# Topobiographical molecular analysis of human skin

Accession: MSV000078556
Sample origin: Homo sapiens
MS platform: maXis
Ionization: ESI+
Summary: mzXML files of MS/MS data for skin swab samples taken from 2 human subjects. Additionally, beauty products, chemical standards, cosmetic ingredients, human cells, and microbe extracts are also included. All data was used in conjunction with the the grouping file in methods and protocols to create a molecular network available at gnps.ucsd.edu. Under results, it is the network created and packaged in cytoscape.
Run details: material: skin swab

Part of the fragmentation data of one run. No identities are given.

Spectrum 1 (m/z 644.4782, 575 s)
strong (>30%): 636.815 637.144 637.488 642.489 642.823 644.478
medium (5-30%): 117.091 173.155 175.130 298.732 638.468 638.803 641.448 642.764

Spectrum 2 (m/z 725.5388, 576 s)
strong (>30%): 722.551 723.052 723.552 725.528
medium (5-30%): 115.110 117.089 173.151 231.190 233.172 714.541
weak (<5%): 387.265 722.877 723.320 723.863

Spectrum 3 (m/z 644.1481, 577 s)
strong (>30%): 173.150 637.152 638.461 642.488 644.140
medium (5-30%): 115.112 175.129 231.193 327.760 636.810 637.487 639.148 640.441 641.801

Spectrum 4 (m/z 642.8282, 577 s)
strong (>30%): 117.088 173.151 636.811 637.815 638.795 640.439 640.937 642.824
medium (5-30%): 175.132 301.214 637.146 638.461 639.142 639.476

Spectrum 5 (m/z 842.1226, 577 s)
strong (>30%): 838.635 839.136 839.637 842.117
medium (5-30%): 115.112 117.091 173.152 231.193 233.174 427.301 717.515 760.867 840.008 840.136

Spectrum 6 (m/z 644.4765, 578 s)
strong (>30%): 637.146 642.487 642.822 644.478
medium (5-30%): 117.091 173.149 175.131 185.127 233.176 269.722 291.216 636.817 637.475 640.944

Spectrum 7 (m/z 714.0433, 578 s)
strong (>30%): 115.111 173.152 269.716 714.040
medium (5-30%): 117.091 231.192 233.168 298.740 299.243 327.765 328.254 356.780 414.816 710.528

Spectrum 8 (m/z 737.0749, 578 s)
strong (>30%): 737.067
medium (5-30%): 157.119 173.151 192.939 642.437 700.469 730.789 733.007 733.519 733.963 734.036 734.525 735.023 735.492

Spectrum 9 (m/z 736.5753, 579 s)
strong (>30%): 736.567
medium (5-30%): 115.111 173.154 175.130 733.015 733.515 734.014 734.513
weak (<5%): 117.089 231.193 277.919 405.328 728.560 735.019

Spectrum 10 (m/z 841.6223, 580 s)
strong (>30%): 838.637 839.138 839.639 841.617
medium (5-30%): 115.110 117.089 173.151 174.153 175.132 231.192 233.172 727.990 791.560 830.631

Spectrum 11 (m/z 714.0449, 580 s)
strong (>30%): 714.042
medium (5-30%): 115.110 117.091 173.153 175.131 231.195 233.173 269.718 289.235 298.738 327.760 328.256 347.279 356.781

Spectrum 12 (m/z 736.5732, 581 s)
strong (>30%): 736.567
medium (5-30%): 115.111 173.151 733.018 733.518 734.019 734.517
weak (<5%): 117.088 175.131 231.195 251.163 269.721 728.044 735.023

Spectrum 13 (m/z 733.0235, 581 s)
strong (>30%): 729.011 733.015
medium (5-30%): 115.112 173.154 175.131 349.254 445.249 698.997 724.497 728.065 728.505 729.517 730.014 730.526

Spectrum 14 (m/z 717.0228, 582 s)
strong (>30%): 173.153 231.195 714.038 714.539 715.041
medium (5-30%): 115.110 117.090 233.174 269.716 289.237 298.740 301.216 327.757 717.021

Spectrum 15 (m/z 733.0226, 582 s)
strong (>30%): 729.014 733.017
medium (5-30%): 115.110 117.091 118.091 173.150 231.194 233.168 559.355 728.048 728.508 728.559 729.519 730.016

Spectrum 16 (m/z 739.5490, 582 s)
strong (>30%): 736.565 737.069 737.569 739.542
medium (5-30%): 173.152 735.493 735.998 736.493 737.006
weak (<5%): 115.111 117.090 175.132 728.046 728.569

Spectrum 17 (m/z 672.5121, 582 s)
strong (>30%): 173.156 281.246 283.259 669.473 669.975 672.505
medium (5-30%): 115.110 117.091 175.134 296.988 487.322 568.929 670.493 670.964

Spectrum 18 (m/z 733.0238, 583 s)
strong (>30%): 733.016
medium (5-30%): 115.110 117.090 173.152 175.130 728.506 729.007 729.508 730.009 730.058 730.526
weak (<5%): 231.192 309.213 728.050

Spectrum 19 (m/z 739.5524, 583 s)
strong (>30%): 736.567 737.068 737.568
medium (5-30%): 115.109 173.152 735.491 735.994 736.498 737.001 739.546
weak (<5%): 117.088 231.194 714.528 715.033

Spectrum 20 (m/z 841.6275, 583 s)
strong (>30%): 838.636 839.137 839.642
medium (5-30%): 115.110 117.090 173.154 175.131 231.194 232.197 727.503 728.008
weak (<5%): 233.175 269.715 837.601

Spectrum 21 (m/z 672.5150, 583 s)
strong (>30%): 115.110 233.176 283.259 298.738 669.470 670.508 670.590
medium (5-30%): 107.965 123.937 223.091 357.278 531.912 648.163 669.961

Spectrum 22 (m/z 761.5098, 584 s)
strong (>30%): 727.504 728.009 761.508
medium (5-30%): 117.091 285.961 505.323 563.370 728.512 729.015 758.090 759.057 759.245 759.562 759.916

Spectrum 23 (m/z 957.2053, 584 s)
strong (>30%): 954.715 955.220 957.202
medium (5-30%): 115.112 117.090 173.153 231.196 233.173 289.232 503.355 726.520 727.502 728.004 946.708

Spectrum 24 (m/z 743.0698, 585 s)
strong (>30%): 739.045 739.549 740.051 740.547
medium (5-30%): 173.156 473.133 634.505 714.040 714.534 717.018 739.352 739.898 741.062 741.542

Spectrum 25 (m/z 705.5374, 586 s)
strong (>30%): 117.092 173.153 231.194
medium (5-30%): 174.156 231.155 232.196 233.172 289.235 291.214 349.263 365.134 407.292 639.462 703.654

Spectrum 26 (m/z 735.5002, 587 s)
strong (>30%): 733.017 733.519 735.495
medium (5-30%): 115.110 117.089 173.153 174.157 231.196 233.173 728.055 728.555
weak (<5%): 175.133 290.233 724.995

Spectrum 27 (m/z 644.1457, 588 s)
strong (>30%): 636.814 637.150 642.492 644.141
medium (5-30%): 115.110 173.152 175.130 233.171 637.482 637.816 638.152 638.464 638.800 639.137

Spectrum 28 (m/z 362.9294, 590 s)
strong (>30%): 105.030 158.962 163.077 184.898 194.944 226.950 251.986
medium (5-30%): 165.078

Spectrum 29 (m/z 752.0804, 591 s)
strong (>30%): 752.076
medium (5-30%): 117.092 173.149 241.212 298.735 443.828 583.884 727.493 744.065 749.694
weak (<5%): 214.152 239.234 286.947 480.390

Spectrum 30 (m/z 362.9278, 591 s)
strong (>30%): 105.034 158.961 163.072 226.951
medium (5-30%): 164.080 206.860 259.915 315.189 361.195

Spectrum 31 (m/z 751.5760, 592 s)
strong (>30%): 751.572
medium (5-30%): 115.110 117.087 173.154 191.162 231.198 289.240 438.008 445.316 714.043 714.535 743.074 743.555 750.045

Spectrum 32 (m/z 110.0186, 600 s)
strong (>30%): 99.011
medium (5-30%): 83.872 91.005 92.048 98.017 100.957 110.018
